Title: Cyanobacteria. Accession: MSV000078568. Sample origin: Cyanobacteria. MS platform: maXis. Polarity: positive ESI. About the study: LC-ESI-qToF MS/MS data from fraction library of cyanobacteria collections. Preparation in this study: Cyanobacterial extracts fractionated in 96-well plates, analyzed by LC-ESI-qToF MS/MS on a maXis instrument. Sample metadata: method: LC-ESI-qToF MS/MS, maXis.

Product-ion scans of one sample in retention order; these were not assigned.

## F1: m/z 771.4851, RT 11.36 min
above 40% of base peak | 771.483
10-40% | 129.986 158.963 226.953 294.932 309.208 362.930 430.909 469.923 498.896 566.895 679.809 701.401 769.537 769.728
below 10% | 420.205 437.157 473.308 474.313 584.381 635.401 637.421 733.753 746.172 751.515 755.984 768.636 768.716

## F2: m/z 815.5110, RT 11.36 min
above 40% of base peak | 815.512
10-40% | 101.114 164.922 226.954 237.155 250.212 268.178 284.913 296.689 368.885 515.254 531.361 569.894 595.377 609.396 610.456 616.398 675.281 680.447 692.425 708.495 743.299 749.533 790.202 800.684 812.622 813.502 813.864

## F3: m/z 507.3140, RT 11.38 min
above 40% of base peak | 107.967 254.285 265.958 399.747 437.232 438.237 441.293 442.304 466.508 469.343 485.794 503.289
10-40% | 239.089 256.312 282.315 283.075 286.312 301.173 305.147 309.138 361.187 409.205 436.171 443.236 464.751 493.461 505.298 505.510

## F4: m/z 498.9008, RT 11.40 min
above 40% of base peak | 226.952
10-40% | 265.953 294.934 362.933 455.307 463.275 497.246
below 10% | 90.979 111.116 150.096 158.964 175.011 184.886 228.954 257.252 261.132 282.309 321.242 363.001 431.912 457.324 463.769 495.248 495.306 495.561 496.301 496.840 497.370

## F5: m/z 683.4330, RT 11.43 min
above 40% of base peak | 683.430
10-40% | 617.365 680.453 681.411 681.466
below 10% | 105.071 111.044 161.133 221.144 226.952 245.109 253.160 269.221 273.089 314.963 341.018 382.457 440.244 607.409 613.338 622.897 637.596 641.400 652.878 664.432 670.587 679.451 680.519

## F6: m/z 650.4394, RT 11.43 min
above 40% of base peak | 395.183 650.439
10-40% | 226.952 396.212 397.363 411.915 438.209 647.423 648.427
below 10% | 90.979 164.919 168.946 217.102 241.279 255.032 258.102 280.269 311.926 324.895 336.928 345.202 440.220 444.905 447.908 451.499 491.305 516.424 609.367

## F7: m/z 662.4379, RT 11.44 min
above 40% of base peak | 662.440
10-40% | 179.116 201.129 226.951 253.880 271.158 303.200 321.870 348.133 391.883 393.208 407.002 425.783 430.949 436.209 461.026 521.570 525.283 562.878 623.386 639.743 649.435 659.690 659.935 660.180 660.434 660.465
below 10% | 158.962

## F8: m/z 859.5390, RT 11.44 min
above 40% of base peak | 859.537
10-40% | 126.054 226.951 359.744 430.911 438.495 441.295 442.307 485.284 674.515 789.441 828.886 857.574 857.880
below 10% | 158.970 210.959 237.072 262.179 362.914 555.348 616.505 621.373 653.414 684.585 814.328 827.483 837.538 857.929

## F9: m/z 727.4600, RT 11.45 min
above 40% of base peak | 727.458
10-40% | 215.121 226.950 252.875 352.813 416.943 469.272 499.994 662.431 663.424 708.267 724.507 725.285 725.437 725.483
below 10% | 134.084 297.234 315.196 320.889 324.203 352.230 367.734 469.302 519.858 526.354 559.357 678.444 681.454

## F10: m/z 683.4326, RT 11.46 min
above 40% of base peak | 683.432
10-40% | 226.943 663.441 680.445 681.438
below 10% | 119.088 129.094 132.983 158.965 199.088 208.135 243.172 273.184 293.288 331.207 343.208 482.907 505.353 521.779 533.846 598.338 613.339 614.346 618.414 619.762 660.084 671.221 679.087

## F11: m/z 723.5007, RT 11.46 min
above 40% of base peak | 723.499
10-40% | 127.040 142.942 209.041 226.950 255.166 288.191 340.107 467.811 469.271 488.369 495.300 550.393 563.143 603.172 606.883 615.370 654.414 685.419 685.684 708.876 719.815 720.465 720.690 721.153 721.470 721.503 721.992

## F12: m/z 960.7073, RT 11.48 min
above 40% of base peak | 960.710
10-40% | 652.391 692.838
below 10% | 219.142 226.955 265.959 291.186 295.186 310.287 312.299 313.196 326.824 388.817 424.164 430.908 438.281 441.292 442.868 455.017 456.814 488.773 498.903 567.397 744.515 747.499 871.896 899.879 957.737

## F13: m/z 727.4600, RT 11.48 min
above 40% of base peak | 727.465
10-40% | 596.500 662.439 723.495 724.508
below 10% | 147.168 197.071 203.053 223.055 237.201 242.915 252.883 287.178 297.245 301.854 378.246 418.257 420.793 453.265 458.816 594.512 596.422 613.397 660.422 685.440 686.420 711.544 725.503

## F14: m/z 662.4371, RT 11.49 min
above 40% of base peak | 662.436
10-40% | 252.875 362.922 369.228 394.198 395.196 524.828 525.295 593.068 594.501 625.877 646.164 658.390 659.373 659.451 659.492 660.220 660.406 660.560 660.691 660.931
below 10% | 245.069 456.851 527.323 624.155 629.876 645.188 659.942

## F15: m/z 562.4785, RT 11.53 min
above 40% of base peak | 528.478 546.481 562.480
10-40% | 158.965 186.100 226.956 253.221 263.253 270.317 287.128 313.312 362.926 376.924 384.847 430.906 509.388 510.463 510.575 519.453 521.184 527.414 529.336 545.404 547.491 559.336 559.438 560.378 560.431

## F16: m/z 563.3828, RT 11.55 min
above 40% of base peak | 563.385
10-40% | 362.925
below 10% | 116.956 158.964 209.096 221.242 226.949 262.261 313.267 355.803 430.912 461.852 512.259 515.315 521.316 522.562 525.414 526.419 527.401 528.409 528.489 543.399 543.454 546.478 547.498 560.436 561.347 561.396

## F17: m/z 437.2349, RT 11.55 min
above 40% of base peak | 437.237
below 10% | 135.003 141.911 149.021 167.035 184.900 214.257 221.056 273.092 290.019 302.183 320.862 332.741 369.182 374.255 389.147 394.386 405.105 434.225 434.289 434.714 435.164 435.232 435.305 435.372

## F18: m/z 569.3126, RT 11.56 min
above 40% of base peak | 569.313
10-40% | 158.964 226.951 254.280 265.960 294.937 362.927 430.912 431.927 522.557 523.561 566.385 567.302 567.391
below 10% | 165.014 217.082 228.952 253.880 272.166 285.253 326.328 364.942 464.525 477.317 527.017 539.383 565.480 566.609

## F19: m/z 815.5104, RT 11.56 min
above 40% of base peak | 815.511
10-40% | 142.940 226.948 265.963 339.110 362.924 489.319 498.910 511.313 511.358 519.332 553.377 723.524 728.457 750.515 796.010 806.177 813.536 813.674
below 10% | 207.138 213.944 456.831 463.264 559.517 573.773 812.522 813.749 813.914

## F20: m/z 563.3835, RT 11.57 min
above 40% of base peak | 563.384
10-40% | 226.950 362.929 561.393
below 10% | 158.963 165.014 294.939 327.213 327.934 361.324 361.873 430.917 455.307 522.562 525.259 527.411 528.278 543.404 545.404 546.491 547.323 560.425 560.469 560.521 560.568 561.221 561.253 561.330

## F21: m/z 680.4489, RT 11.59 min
above 40% of base peak | 680.449
10-40% | 221.091 252.275 269.902 279.161 291.858 406.952 409.193 415.234 441.211 449.316 498.332 522.644 555.424 597.336 611.417 613.327 614.347 629.557 635.418 637.413 649.705 659.926 660.192 669.558 677.477 677.523 678.470

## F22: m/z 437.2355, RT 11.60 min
above 40% of base peak | 437.235
below 10% | 129.984 149.025 167.031 184.890 187.237 214.251 224.221 231.098 252.878 262.153 265.963 293.094 301.166 304.939 320.861 322.871 368.991 369.209 384.160 390.415 393.323 394.404 395.204 396.265 435.191 435.350 435.436

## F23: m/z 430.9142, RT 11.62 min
above 40% of base peak | 226.952
10-40% | 158.965 429.320
below 10% | 90.977 122.098 129.984 140.051 149.023 159.968 184.885 227.955 228.961 242.013 252.139 252.882 265.223 294.938 295.973 320.860 346.201 363.263 398.225 399.214 415.251 428.238 428.738 429.218 429.273

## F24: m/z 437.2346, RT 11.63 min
above 40% of base peak | 437.234
below 10% | 129.989 140.065 149.021 152.036 172.114 214.253 229.208 236.983 265.963 280.036 283.705 301.995 305.161 320.868 321.864 322.868 331.178 351.704 367.131 368.081 373.100 381.987 394.160 434.283 435.141 435.209 435.295

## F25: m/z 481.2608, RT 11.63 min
above 40% of base peak | 481.262
10-40% | 441.294 442.297 478.235
below 10% | 133.084 166.084 184.891 188.120 213.080 245.122 282.138 320.230 329.151 330.215 398.149 413.270 415.161 427.198 427.700 433.320 439.215 441.194 442.143 454.309 478.409 479.340

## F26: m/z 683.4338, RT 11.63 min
above 40% of base peak | 683.437
10-40% | 362.929 680.451
below 10% | 158.965 250.886 264.177 265.976 276.229 294.943 295.207 355.075 358.213 432.753 479.371 488.293 497.253 579.411 605.403 613.341 614.333 618.375 619.404 620.424 624.075 638.401 639.397 649.157 681.456

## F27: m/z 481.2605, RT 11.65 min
above 40% of base peak | 481.260
10-40% | 441.296
below 10% | 137.134 165.092 210.058 219.119 226.956 258.287 261.126 271.148 282.282 289.154 310.059 315.168 343.337 395.176 433.722 435.344 438.368 441.419 442.299 443.320 464.399 474.793 478.283 478.765 479.274 479.702

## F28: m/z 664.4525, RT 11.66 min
above 40% of base peak | 662.439 664.453
10-40% | 158.963 226.953 311.297 362.927 430.921 438.222 498.904 660.422 661.356 661.462
below 10% | 122.095 123.116 130.086 145.055 229.108 248.941 251.204 320.857 345.720 391.812 413.249 552.847 554.889 571.866 628.423 652.634

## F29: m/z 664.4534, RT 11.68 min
above 40% of base peak | 662.440 664.455
10-40% | 158.961 362.929 438.233
below 10% | 113.074 113.101 140.070 168.954 178.095 217.100 226.953 321.214 357.193 369.075 393.204 396.208 409.196 430.912 436.228 437.207 440.214 441.366 506.307 525.293 593.403 623.386 661.507

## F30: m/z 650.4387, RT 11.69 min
above 40% of base peak | 395.180 650.440
10-40% | 83.099 171.121 185.127 198.982 214.125 229.274 233.808 241.141 256.242 284.289 334.002 378.107 396.142 396.211 398.225 438.230 446.885 460.809 466.951 555.401 620.402 646.938 647.505 648.431 648.518 648.924

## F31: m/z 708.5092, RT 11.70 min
above 40% of base peak | 495.264 663.459 664.460 708.510
10-40% | 200.949 382.264 439.206 440.209 496.270 497.267 526.368 551.330 552.329 574.477 607.391 636.415 637.399 637.454 638.416 665.463 704.801 705.388 706.414 706.426 706.503
below 10% | 135.080 371.265 574.517

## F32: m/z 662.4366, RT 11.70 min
above 40% of base peak | 662.442
10-40% | 158.960 226.954 241.085 299.166 334.272 391.927 394.200 396.218 420.208 430.918 435.241 438.224 495.261 548.388 607.389 649.183 660.517
below 10% | 246.108 271.067 362.927 397.223 409.190 437.228 478.026 550.441 595.319 614.522

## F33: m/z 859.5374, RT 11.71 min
above 40% of base peak | 859.539
10-40% | 135.075 139.069 173.084 180.157 203.087 251.201 268.974 317.111 340.218 441.311 623.415 660.898 682.448 798.190 812.723 813.558 820.794 839.009 855.592 855.933 856.635 856.892 857.244 857.905
below 10% | 504.330 638.321 847.441

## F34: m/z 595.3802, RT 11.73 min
above 40% of base peak | 595.383
10-40% | 226.953 362.927 492.565 525.285
below 10% | 184.890 226.250 254.288 254.874 255.279 271.211 282.339 284.262 288.154 302.235 333.213 361.067 439.774 481.536 507.589 508.383 508.545 526.400 529.321 575.381 592.870 593.379 593.457

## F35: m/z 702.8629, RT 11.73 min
above 40% of base peak | 226.952 430.915
10-40% | 532.335 566.885 568.887 634.888 636.423 637.417 638.407 664.453 665.454 686.223 686.353 689.203 699.410 699.561 699.653 700.557 702.855
below 10% | 158.953 177.119 209.036 375.195 526.839 552.404 685.709 685.957 689.480

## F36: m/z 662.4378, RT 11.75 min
above 40% of base peak | 662.443
10-40% | 226.955 394.203 418.201 436.210 658.376 660.435 660.555 660.684
below 10% | 146.050 158.969 163.094 171.035 184.889 216.157 291.240 362.930 395.206 396.219 426.960 437.201 439.190 612.408 615.544 648.935 659.367 659.927 660.628

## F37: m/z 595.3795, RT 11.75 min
above 40% of base peak | 595.383
10-40% | 226.959 525.290 593.352
below 10% | 158.969 184.210 255.284 268.296 298.307 303.145 363.928 388.370 424.763 456.835 507.316 512.214 526.295 547.303 550.581 556.415 578.445 578.632 585.359 591.422 592.373 592.626 593.408 593.471

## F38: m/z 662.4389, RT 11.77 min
above 40% of base peak | 662.441
10-40% | 226.948 362.927 659.548 660.417
below 10% | 133.086 184.890 201.132 272.182 281.187 352.911 356.257 394.201 436.209 438.217 524.828 528.786 553.929 595.387 601.385 607.392 648.924 649.213 659.394 659.932 660.335 660.525 660.610

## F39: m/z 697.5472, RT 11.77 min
above 40% of base peak | 697.550
10-40% | 362.927 401.314 402.313 430.917
below 10% | 178.108 226.954 263.124 265.970 266.168 296.271 311.291 369.408 403.315 411.209 427.383 431.797 468.557 504.294 506.321 588.154 632.438 648.417 664.967 665.458 679.602 693.473 694.479

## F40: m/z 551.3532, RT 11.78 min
above 40% of base peak | 508.544 509.547 551.353
10-40% | 256.266 284.296 481.262
below 10% | 142.940 156.080 211.141 215.087 227.089 254.288 257.265 265.107 265.966 289.186 291.237 296.333 300.310 324.361 482.259 507.334 509.488 510.551 519.337 520.349 549.332 549.432

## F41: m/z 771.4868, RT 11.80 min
above 40% of base peak | 226.954 771.485
10-40% | 108.085 147.090 158.962 230.164 272.189 292.294 362.931 430.918 497.317 498.900 499.898 566.892 637.412 638.405 664.454 701.411 737.001 769.467 769.545
below 10% | 174.138 280.236 303.204 329.998 357.249 571.881 640.968

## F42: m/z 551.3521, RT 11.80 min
above 40% of base peak | 508.545 551.354
10-40% | 284.297 481.260 482.262 509.547
below 10% | 136.115 142.937 158.965 199.097 210.999 226.957 243.116 254.280 257.273 282.272 305.228 350.212 413.271 480.125 485.364 485.789 498.243 548.858 549.213 549.306 549.343 549.572

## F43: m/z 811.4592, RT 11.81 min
above 40% of base peak | 809.205 811.463
10-40% | 133.981 173.087 220.754 225.170 226.954 302.144 303.141 352.738 445.288 564.395 605.897 627.924 643.318 677.436 679.617 680.455 711.427 739.500 757.983 773.762 795.016 797.723 808.858 809.540 809.597 809.871

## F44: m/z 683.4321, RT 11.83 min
above 40% of base peak | 683.435
10-40% | 680.441
below 10% | 158.965 161.118 171.053 173.081 175.119 193.107 224.108 226.955 230.992 239.120 272.182 297.245 333.038 362.927 411.197 495.342 514.238 532.651 577.870 598.382 613.337 650.915 679.918 681.330 681.420 681.450

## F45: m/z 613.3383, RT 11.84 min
above 40% of base peak | 613.343
10-40% | 108.080 153.059 166.082 316.151 365.840 417.757 420.935 508.679 609.683 610.359 610.411 611.339 611.436
below 10% | 107.073 109.087 205.189 270.991 282.312 308.886 345.010 379.928 404.372 475.944 479.899 522.600 571.543 610.050

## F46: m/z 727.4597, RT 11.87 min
above 40% of base peak | 727.456
10-40% | 660.438 664.449 685.440 686.436 724.559
below 10% | 135.119 213.103 226.964 244.178 252.164 252.885 259.142 366.247 645.546 657.363 662.437 663.439 687.435 710.461 711.231 711.467 711.724 715.211 723.477 723.860 725.398 725.475

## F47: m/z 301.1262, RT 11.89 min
above 40% of base peak | 301.127
below 10% | 122.095 126.003 144.039 165.011 177.111 183.120 183.172 184.892 185.891 186.880 188.998 197.122 197.189 218.004 256.226 259.096 272.166 283.176 283.259 287.978 297.911 299.111 299.153 299.184

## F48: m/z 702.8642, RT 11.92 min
above 40% of base peak | 226.952 430.914 566.891 699.959 700.463
10-40% | 158.963 294.932 362.924 369.247 401.934 431.922 498.899 621.418 633.391 637.406 638.416 664.461 685.201 685.948 699.385 699.471 700.215 700.428 700.629 700.717 701.212 701.341 702.861

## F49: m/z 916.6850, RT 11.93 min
above 40% of base peak | 916.689
10-40% | 299.893 335.010 413.265 483.310 644.432 648.417 714.989 782.824 834.679 891.592
below 10% | 175.154 226.948 302.200 343.220 366.007 597.307 601.302 638.401 668.276 713.941 784.406 812.496 876.940 891.927 892.592 913.946 914.861

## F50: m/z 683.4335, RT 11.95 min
above 40% of base peak | 683.437
10-40% | 362.934
below 10% | 120.990 173.105 177.122 233.190 266.291 271.120 305.158 331.729 378.835 383.143 506.017 544.503 556.870 600.254 611.349 613.350 616.640 640.395 643.284 650.380 655.389 663.453 663.700 679.441 680.451 681.390

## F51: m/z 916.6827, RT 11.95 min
above 40% of base peak | 916.685
10-40% | 226.951 259.092 288.208 362.924 420.899 443.233 483.267 524.831 529.345 537.892 549.381 566.327 710.468 892.242 899.474
below 10% | 163.110 201.127 255.923 303.901 481.282 493.311 510.346 523.313 644.193 655.277 896.599 914.783
